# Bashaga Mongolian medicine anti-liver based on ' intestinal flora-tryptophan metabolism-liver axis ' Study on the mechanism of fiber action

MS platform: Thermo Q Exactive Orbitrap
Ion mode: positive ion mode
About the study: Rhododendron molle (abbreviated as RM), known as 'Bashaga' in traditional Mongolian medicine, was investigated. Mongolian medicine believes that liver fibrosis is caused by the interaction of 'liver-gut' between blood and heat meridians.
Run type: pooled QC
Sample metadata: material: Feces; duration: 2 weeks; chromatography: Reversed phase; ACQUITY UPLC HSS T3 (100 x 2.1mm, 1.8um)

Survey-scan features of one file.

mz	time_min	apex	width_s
154.0500	1.45	2.2e6	8
280.1392	1.45	1.8e6	13
171.0766	1.45	1.6e6	13
233.1133	1.45	1.4e6	10
208.1545	1.45	1.4e6	15
184.0607	1.45	1.2e6	8
253.1296	1.45	1.2e6	10
287.2441	1.45	1.1e6	11
322.1498	1.45	1.1e6	11
143.0817	1.45	1.0e6	10
131.1182	1.45	7.7e5	17
204.1232	1.45	7.4e5	17
305.1345	1.45	7.1e5	11
174.0875	1.45	6.6e5	17
527.1586	1.45	6.5e5	21
185.0923	1.45	6.4e5	13
232.1182	1.45	6.0e5	21
322.0220	1.45	5.6e5	15
413.0375	1.45	5.3e5	17
229.1185	1.45	4.9e5	25
186.0875	1.45	4.3e5	21
243.1705	1.45	4.2e5	11
184.0757	1.45	3.9e5	6
363.1398	1.45	2.5e5	9
123.0557	1.49	2.2e6	17
244.0928	1.49	6.4e5	11
271.1290	1.49	2.7e5	9
216.2073	1.49	1.9e5	11
559.0954	1.52	1.0e6	15
365.2394	1.52	2.3e5	9
211.1080	1.52	1.5e5	9
173.9851	1.56	1.3e6	13
127.9797	1.56	7.9e5	13
145.9901	1.56	4.8e5	13
149.9612	1.56	4.5e5	22
159.0134	1.56	2.9e5	9
272.0655	1.56	2.8e5	9
406.1321	1.56	2.0e5	9
182.0293	1.56	1.8e5	9
146.9742	1.56	1.6e5	26
172.9773	1.60	1.5e6	22
104.9639	1.60	6.3e5	11
176.9595	1.60	5.5e5	31
150.9690	1.60	3.7e5	15
144.9825	1.60	3.4e5	20
280.1756	1.60	3.2e5	15
162.9928	1.60	3.1e5	11
144.9977	1.60	2.9e5	18
216.9670	1.60	2.6e5	11
199.9757	1.60	2.2e5	15
200.9847	1.60	2.0e5	18
190.9878	1.60	1.6e5	15
168.0137	1.60	1.6e5	13
131.9509	1.60	1.5e5	24
146.9615	1.63	6.6e5	66
136.0217	1.63	1.7e5	47
141.9543	1.67	1.7e5	18
217.0684	1.71	2.9e5	15
257.2477	1.71	1.8e5	37
176.1284	1.74	4.9e5	13
229.9749	1.74	4.4e5	18
182.9621	1.74	4.0e5	50
287.8890	1.74	3.1e5	18
340.1241	1.74	2.2e5	22
179.9717	1.74	2.1e5	41
130.9820	1.74	2.0e5	22
201.9722	1.74	1.8e5	26
105.0038	1.74	1.5e5	24
275.8891	1.74	1.5e5	18
187.9643	1.74	1.5e5	24
264.8730	1.78	5.3e5	31
208.1182	1.78	2.2e5	22
305.8998	1.78	1.5e5	24
212.1031	1.82	1.4e6	20
347.0951	1.82	2.3e5	18
108.9587	1.82	1.5e5	30
140.0820	1.85	3.6e5	11
119.9513	1.85	2.4e5	45
311.0061	1.85	2.1e5	15
402.1971	1.85	1.9e5	20
233.0634	1.85	1.8e5	11
153.9561	1.85	1.7e5	18
242.8919	1.85	1.5e5	22
115.0757	1.85	1.4e5	28
200.9726	1.89	1.7e6	37
136.9534	1.89	7.1e5	31
219.0977	1.89	6.4e5	15
218.0112	1.89	5.7e5	18
188.1031	1.89	4.6e5	9
172.1082	1.89	4.0e5	13
379.1212	1.89	2.6e5	26
118.9430	1.93	1.5e6	33
107.9509	1.93	7.2e5	31
135.9456	1.93	6.8e5	20
224.1395	1.93	5.3e5	13
130.0977	1.93	3.1e5	17
116.9666	1.93	2.9e5	35
253.8807	1.93	2.0e5	20
102.9708	1.93	1.9e5	28
118.0910	1.93	1.6e5	9
148.0428	1.93	1.5e5	15
162.0762	1.96	1.3e6	20
169.9901	1.96	7.2e5	11
352.1239	1.96	6.2e5	9
316.1029	1.96	5.9e5	22
206.1027	1.96	5.8e5	30
241.9748	1.96	5.6e5	11
137.9643	1.96	4.5e5	56
334.1134	1.96	4.0e5	24
162.9690	1.96	3.6e5	26
166.0501	1.96	3.2e5	26
274.1874	1.96	2.7e5	17
437.1266	1.96	2.5e5	19
259.9854	1.96	2.4e5	9
425.0378	1.96	2.4e5	35
262.9851	1.96	2.0e5	28
308.9001	1.96	1.5e5	31
335.1448	1.96	1.5e5	13
144.1385	1.96	1.4e5	43
137.0590	2.00	2.0e6	11
162.1126	2.00	1.5e6	11
266.1598	2.00	1.4e6	11
189.1235	2.00	1.4e6	11
219.1341	2.00	1.4e6	11
230.1137	2.00	1.3e6	13
144.1021	2.00	1.2e6	15
280.1392	2.00	1.1e6	11
160.0970	2.00	1.1e6	11
217.1297	2.00	1.0e6	11
203.1027	2.00	9.5e5	11
104.0711	2.00	9.3e5	9
173.0923	2.00	9.1e5	11
128.0709	2.00	8.9e5	17
115.0506	2.00	8.2e5	11
233.1133	2.00	7.1e5	13
262.1287	2.00	6.8e5	13
157.0974	2.00	6.5e5	11
244.0929	2.00	6.1e5	11
201.1235	2.00	6.0e5	11
204.0440	2.00	5.5e5	13
146.0925	2.00	5.3e5	9
288.1442	2.00	5.0e5	22
289.1395	2.00	4.6e5	13
182.0814	2.00	4.5e5	11
210.0762	2.00	4.4e5	11
250.1286	2.00	4.1e5	13
203.1140	2.00	4.1e5	11
322.1497	2.00	4.0e5	17
236.1494	2.00	3.9e5	11
305.1343	2.00	3.6e5	11
308.1273	2.00	3.5e5	9
301.1506	2.00	3.5e5	11
279.0163	2.00	3.4e5	26
248.1494	2.00	3.4e5	13
196.0753	2.00	3.3e5	9
202.1076	2.00	3.2e5	13
119.0357	2.00	2.8e5	9
215.1028	2.00	2.6e5	11
192.1232	2.00	2.6e5	11
275.1237	2.00	2.5e5	13
195.0766	2.00	2.5e5	11
361.0779	2.00	2.3e5	11
185.0923	2.00	2.2e5	11
180.0770	2.00	2.2e5	15
156.0769	2.00	2.2e5	17
246.1446	2.00	2.2e5	19
109.1017	2.00	2.1e5	33
271.1290	2.00	1.9e5	9
310.1497	2.00	1.7e5	22
178.0500	2.00	1.7e5	47
333.1657	2.00	1.7e5	13
306.1296	2.00	1.7e5	11
129.0661	2.00	1.5e5	24
164.0707	2.00	1.5e5	17
121.0288	2.00	1.5e5	43
363.1401	2.00	1.4e5	9
174.1127	2.03	2.4e6	13
146.1177	2.03	1.8e6	11
245.1497	2.03	1.8e6	11
184.9646	2.03	1.6e6	9
230.9700	2.03	1.5e6	9
158.1177	2.03	1.4e6	9
209.0558	2.03	1.3e6	9
202.9751	2.03	1.2e6	9
204.1232	2.03	1.2e6	13
245.0769	2.03	1.1e6	9
278.9812	2.03	1.1e6	6
152.0708	2.03	1.1e6	13
195.1130	2.03	9.0e5	11
146.1540	2.03	8.5e5	9
315.1550	2.03	8.4e5	11
231.1705	2.03	8.2e5	11
154.0500	2.03	7.9e5	9
154.0864	2.03	7.8e5	11
136.0566	2.03	7.3e5	9
285.1445	2.03	7.1e5	13
218.1388	2.03	7.0e5	15
234.1337	2.03	6.8e5	13
222.0875	2.03	6.7e5	9
220.1181	2.03	6.7e5	13
